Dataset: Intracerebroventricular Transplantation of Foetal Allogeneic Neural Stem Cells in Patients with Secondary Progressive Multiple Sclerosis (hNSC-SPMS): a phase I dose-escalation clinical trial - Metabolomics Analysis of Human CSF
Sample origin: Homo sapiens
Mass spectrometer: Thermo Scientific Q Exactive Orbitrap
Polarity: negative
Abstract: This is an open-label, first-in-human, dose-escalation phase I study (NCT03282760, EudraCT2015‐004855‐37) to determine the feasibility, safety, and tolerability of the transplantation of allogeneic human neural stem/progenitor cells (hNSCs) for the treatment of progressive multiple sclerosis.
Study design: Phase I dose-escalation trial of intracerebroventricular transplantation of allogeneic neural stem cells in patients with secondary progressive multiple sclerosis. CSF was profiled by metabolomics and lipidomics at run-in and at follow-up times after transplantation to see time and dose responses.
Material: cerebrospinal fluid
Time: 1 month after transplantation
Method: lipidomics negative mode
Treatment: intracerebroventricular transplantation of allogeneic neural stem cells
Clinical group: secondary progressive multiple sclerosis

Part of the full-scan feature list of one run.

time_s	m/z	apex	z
164	696.1671	1.2e5	-
164	359.0111	1.1e5	-
164	274.9721	1.0e5	-
164	584.1380	9.4e4	-
164	305.9636	7.7e4	-
164	222.1243	5.0e4	-
165	323.2206	8.2e4	-
165	312.4982	7.7e4	-
165	358.9928	6.0e4	-
165	137.0263	5.0e4	-
166	567.0884	9.2e4	-
166	167.0815	5.7e4	-
166	159.9489	3.7e4	-
166	1062.1831	1.1e5	-
166	375.0595	7.7e4	-
166	737.0946	7.6e4	-
166	375.2742	6.8e4	-
166	157.0973	3.8e4	-
167	659.0266	9.0e4	-
167	761.0414	8.9e4	-
168	390.3129	9.7e4	-
168	226.9866	9.5e4	-
168	150.0662	8.3e4	-
168	397.2435	7.2e4	-
168	157.0860	3.8e4	-
169	319.0341	1.1e5	-
169	670.1206	1.1e5	-
170	433.0285	1.1e5	-
170	417.0724	9.7e4	-
170	311.2956	8.9e4	-
170	171.1016	7.3e4	-
170	179.0556	1.1e5	-
170	595.4935	1.1e5	-
170	338.9915	8.5e4	-
171	148.0757	6.4e4	-
172	415.0926	7.0e4	-
172	264.9841	6.1e4	-
173	579.1805	9.4e4	-
173	208.9757	8.4e4	-
174	226.9869	1.2e5	-
174	526.1101	8.4e4	-
174	355.0324	8.3e4	-
174	241.1808	5.1e4	-
174	143.0452	4.2e4	-
174	1071.2768	1.1e5	-
174	185.1539	1.1e5	-
174	179.9055	9.7e4	-
174	242.2206	4.9e4	-
175	407.2652	1.1e5	-
175	1116.2125	9.0e4	-
175	210.0660	6.2e4	-
176	464.1547	7.6e4	-
176	1001.2547	6.0e4	-
177	659.0270	1.1e5	-
177	822.1655	9.0e4	-
177	193.0976	4.6e4	-
177	221.1292	4.2e4	-
177	747.3878	8.6e4	-
178	351.2516	1.1e5	-
178	222.6784	8.0e4	-
178	613.0757	6.8e4	-
178	425.2769	6.0e4	-
178	657.0675	5.4e4	-
178	201.9372	4.5e4	-
178	533.1554	1.1e5	1
178	339.3268	5.9e4	-
178	164.8173	4.8e4	-
178	614.0774	4.5e4	-
179	687.1149	7.9e4	-
180	686.1166	1.0e5	-
180	565.0170	4.3e4	-
180	433.0670	3.7e4	-
180	1207.2508	5.0e4	-
181	1148.2783	1.1e5	1
181	771.1161	1.0e5	1
181	453.0375	9.8e4	-
181	1147.2768	7.2e4	-
181	305.9640	6.4e4	-
181	710.1649	6.1e4	-
181	699.1484	5.7e4	-
181	681.1495	4.1e4	-
181	164.0821	4.1e4	-
181	726.1268	3.9e4	-
181	703.1439	3.8e4	-
181	505.1061	3.8e4	-
182	539.0930	1.1e5	1
182	567.0887	8.5e4	1
182	479.0726	7.4e4	-
182	232.9244	6.9e4	-
182	306.9613	5.7e4	-
182	168.0363	5.7e4	-
182	414.9971	4.9e4	-
182	163.0606	4.9e4	-
182	317.0188	4.0e4	-
182	1356.2797	3.3e4	-
182	431.0186	3.2e4	-
182	693.1236	3.0e4	-
182	397.3323	8.6e4	-
182	806.1046	7.4e4	1
182	718.1059	7.3e4	1
182	389.0581	7.3e4	-
182	824.1148	6.8e4	-
182	656.0684	5.7e4	-
182	193.0351	5.5e4	-
182	1208.2476	4.7e4	1
182	297.2799	4.6e4	-
182	1357.2752	4.6e4	-
182	242.0606	4.2e4	-
182	152.0050	3.7e4	-
182	353.3430	3.6e4	-
182	714.0574	3.6e4	-
182	248.1406	2.9e4	-
183	522.3273	9.4e4	-
183	1343.2055	5.9e4	1
183	165.2616	5.9e4	-
183	753.1028	4.1e4	-
183	785.0934	3.9e4	-
183	615.1610	3.2e4	-
183	732.1186	3.1e4	-
183	271.2282	2.2e4	-
184	738.0923	7.0e4	1
184	600.0604	4.3e4	-
184	563.1303	3.6e4	-
184	179.0819	2.3e4	-
184	685.1742	1.1e5	1
184	831.0832	1.1e5	1
184	717.1045	9.3e4	-
185	411.3483	6.6e4	-
185	159.9747	3.3e4	-
185	236.1403	2.7e4	-
185	729.0876	2.4e4	-
185	130.0399	2.3e4	-
185	283.1665	9.4e4	-
185	840.5766	6.9e4	1
185	223.1449	5.3e4	-
185	269.1511	5.0e4	-
185	226.1445	3.3e4	-
185	255.1351	2.6e4	-
185	557.4578	2.5e4	-
185	224.1404	2.0e4	-
186	177.1026	1.7e4	-
186	705.0973	2.4e4	-
187	729.1424	1.1e5	1
187	816.5768	8.6e4	1
187	715.1264	5.6e4	1
187	721.1283	9.7e4	1
187	749.1441	5.6e4	-
187	750.1451	4.9e4	1
187	685.1490	3.2e4	-
187	687.1500	2.4e4	-
187	715.0530	1.8e4	-
188	179.0558	3.8e4	-
188	327.0943	3.5e4	-
188	769.1833	2.4e4	-
188	871.1653	1.9e4	-
188	689.1131	1.8e4	-
188	625.1492	9.7e4	1
188	387.0613	4.6e4	-
188	152.0708	2.5e4	-
188	845.1826	1.5e4	-
188	279.1718	1.5e4	-
188	227.1399	1.2e4	-
189	669.1750	5.9e4	1
189	688.1462	3.3e4	1
189	661.1258	3.2e4	1
189	833.1909	3.1e4	-
189	463.0602	2.9e4	-
189	284.1620	2.7e4	-
189	657.0661	2.6e4	-
189	646.1315	2.5e4	-
189	825.1135	2.1e4	-
189	460.0772	1.8e4	-
189	270.2524	1.5e4	-
189	220.1091	1.5e4	-
189	982.1005	1.7e4	-
189	337.3116	1.1e5	1
189	802.1225	2.1e4	-
190	579.0703	1.2e5	-
190	580.0707	7.1e4	1
190	884.1137	4.3e4	1
190	915.6005	4.1e4	1
190	921.1331	2.0e4	-
190	156.9801	1.4e4	-
190	259.1220	1.4e4	-
190	761.1502	4.3e4	-
190	762.1507	3.6e4	1
190	657.1598	3.0e4	-
190	205.1593	1.4e4	-
191	824.1466	1.0e5	1
191	425.3640	8.5e4	1
191	922.1331	2.6e4	1
191	727.1092	2.3e4	-
191	219.1136	1.5e4	-
192	202.0289	3.3e4	-
192	639.1284	2.5e4	1
192	954.1240	1.8e4	-
192	522.1018	1.7e4	-
192	173.1175	1.1e4	-
193	193.0978	2.7e4	-
193	669.1420	1.9e4	-
193	733.5520	1.6e4	-
193	265.1560	1.2e4	-
193	270.1464	1.6e4	-
193	196.0975	1.3e4	-
193	857.0946	1.0e5	1
193	886.1127	3.5e4	-
193	164.0709	1.3e4	-
193	257.1509	1.3e4	-
194	439.3795	3.9e4	1
194	835.1344	1.4e4	-
194	152.0819	1.2e4	-
194	127.0864	1.1e4	-
194	877.2166	6.1e4	-
194	878.2166	5.8e4	1
194	894.2061	5.1e4	1
194	759.5667	4.6e4	1
194	827.1747	4.1e4	-
194	869.1883	3.9e4	1
194	828.1758	3.5e4	1
194	713.0527	3.4e4	1
194	867.1877	3.4e4	-
194	325.3114	3.2e4	-
194	868.1879	3.0e4	-
194	656.0895	2.5e4	-
194	897.2026	2.4e4	-
194	875.1454	2.4e4	1
194	250.1562	1.6e4	-
194	202.0982	1.3e4	-
194	235.1450	1.2e4	-
194	135.0552	1.2e4	-
194	147.0553	1.1e4	-
195	956.1546	5.6e4	1
195	929.1338	4.0e4	1
195	579.1616	1.8e4	-
195	262.1562	1.5e4	-
195	223.1085	1.3e4	-
196	156.9801	1.3e4	-
196	227.1400	1.3e4	-
196	241.1193	1.2e4	-
196	237.1244	1.5e4	-
197	148.0758	4.9e4	-
197	473.2186	1.6e4	-
197	191.0821	1.5e4	-
197	284.9909	1.3e4	-
197	343.0375	6.7e4	1
197	783.1137	4.2e4	1
197	188.0097	3.8e4	-
197	453.3953	2.5e4	-
197	175.0870	1.4e4	-
197	235.1450	1.3e4	-
197	267.1355	1.2e4	-
197	160.0969	9.3e3	-
198	254.9976	2.3e4	-
198	194.1181	1.2e4	-
198	127.0000	1.1e4	-
198	360.0169	1.0e4	-
198	365.3428	1.0e4	-
198	339.3270	9.9e4	1
198	283.0290	5.3e4	-
198	768.2069	1.8e4	-
198	534.3549	1.6e4	-
198	479.3740	1.5e4	-
198	417.3228	1.3e4	-
198	329.0219	5.8e4	-
198	238.9898	2.9e4	-
198	724.1465	1.8e4	-
198	267.1718	1.7e4	-
198	226.1083	1.3e4	-
198	814.5614	1.2e4	-
198	162.0664	9.3e3	-
199	615.1613	1.4e4	-
199	205.0978	1.4e4	-
199	223.9768	1.0e4	-
199	767.2062	2.5e4	-
199	563.1302	2.4e4	-
199	237.9923	2.4e4	-
199	747.5669	1.9e4	-
199	331.0193	1.7e4	-
199	234.1249	1.5e4	-
199	200.1287	1.3e4	-
199	299.0507	1.1e4	-
200	761.5841	5.3e4	1
200	269.0133	4.1e4	-
200	653.1436	3.6e4	1
200	315.0063	3.2e4	-
200	211.1449	2.4e4	-
200	170.0815	2.3e4	-
200	174.9914	2.0e4	-
200	192.1138	1.8e4	-
200	675.1277	1.5e4	-
200	150.0551	1.4e4	-
200	304.9792	1.4e4	-
200	379.0042	1.4e4	-
200	284.1703	1.2e4	-
200	318.9945	1.4e4	-
200	272.1508	1.3e4	-
200	223.1202	1.2e4	-
200	231.0904	1.0e4	-
201	864.5776	3.2e4	1
201	243.9531	2.6e4	-
201	790.5625	2.2e4	-
201	563.4691	1.4e4	-
201	350.9732	1.2e4	-
201	189.1027	1.1e4	-
201	826.5615	3.5e4	1
201	787.5992	1.9e4	-
201	198.1243	1.2e4	-
201	351.0167	9.8e3	-
202	840.5772	1.2e5	1
202	833.1909	5.2e4	1
202	353.3430	4.8e4	1
202	896.1908	3.3e4	1
202	815.1805	2.3e4	-
202	866.5918	2.2e4	-
202	524.1123	2.1e4	-
202	345.0344	2.1e4	-
202	816.1806	1.9e4	-
202	843.5511	1.8e4	-
202	330.0234	1.8e4	-
202	156.1021	1.3e4	-
202	199.1085	1.3e4	-
202	467.4108	1.2e4	-
202	802.5619	7.1e4	1
202	869.1672	4.1e4	1
202	819.5510	2.6e4	1
202	792.5328	2.5e4	1
202	649.5534	2.3e4	-
202	233.1296	9.8e3	-
203	222.9768	6.9e4	-
203	189.0069	5.4e4	-
203	187.0456	2.5e4	-
203	364.9886	1.9e4	-
203	299.0066	1.6e4	-
203	251.1403	1.1e4	-
203	159.0141	3.5e4	-
203	344.9993	3.5e4	-
203	224.9739	1.6e4	-
203	166.0978	1.5e4	-
203	203.9904	1.2e4	-
203	223.9769	1.1e4	-
203	265.1561	1.1e4	-
203	207.0875	1.0e4	-
203	884.5644	9.0e3	-
203	188.9712	4.1e4	-
203	244.1555	1.2e4	-
203	667.5159	9.8e3	-
203	187.1082	9.3e3	-
203	449.0622	9.3e3	-
204	842.5914	5.4e4	1
204	828.5760	2.2e4	1
204	657.1586	1.3e4	-
204	144.9983	1.2e4	-
204	194.0930	1.2e4	-
204	201.0979	1.0e4	-
204	142.0863	9.5e3	-
204	341.2084	8.7e3	-
204	300.9903	1.4e4	-
204	127.0865	1.2e4	-
204	360.0172	1.0e4	-
205	367.3586	7.8e4	1
205	172.9935	7.7e4	-
205	237.0288	2.3e4	-
205	330.9838	2.3e4	-
205	579.3578	1.8e4	-
205	210.1245	1.6e4	-
205	669.1207	1.4e4	-
205	135.0553	1.1e4	-
205	229.1638	8.2e3	-
205	242.1398	1.2e4	-
205	286.2030	1.0e4	-
205	205.1090	8.7e3	-
206	821.5677	2.0e4	-
206	238.1560	1.1e4	-
206	169.0611	1.0e4	-
206	180.0772	8.5e3	-
206	804.5779	4.3e4	1
206	533.3526	3.9e4	-
206	794.5488	1.9e4	-
206	241.1559	1.6e4	-
206	649.1075	1.1e4	-
206	147.0554	1.0e4	-
206	199.0458	9.7e3	-
206	127.0001	9.3e3	-
206	195.0177	9.1e3	-
206	157.0974	4.5e4	-
206	381.3741	3.5e4	1
206	868.6079	2.3e4	1
206	139.0502	9.0e3	-
207	646.1319	1.6e4	-
207	257.1510	1.3e4	-
207	475.3829	1.1e4	-
207	143.0815	8.7e3	-
207	279.0759	8.6e3	-
207	192.1024	8.1e3	-
207	844.6080	3.0e4	1
207	510.3646	2.0e4	-
207	596.1010	1.4e4	-
207	254.9486	1.3e4	-
207	316.9678	1.1e4	-
207	182.0929	1.1e4	-
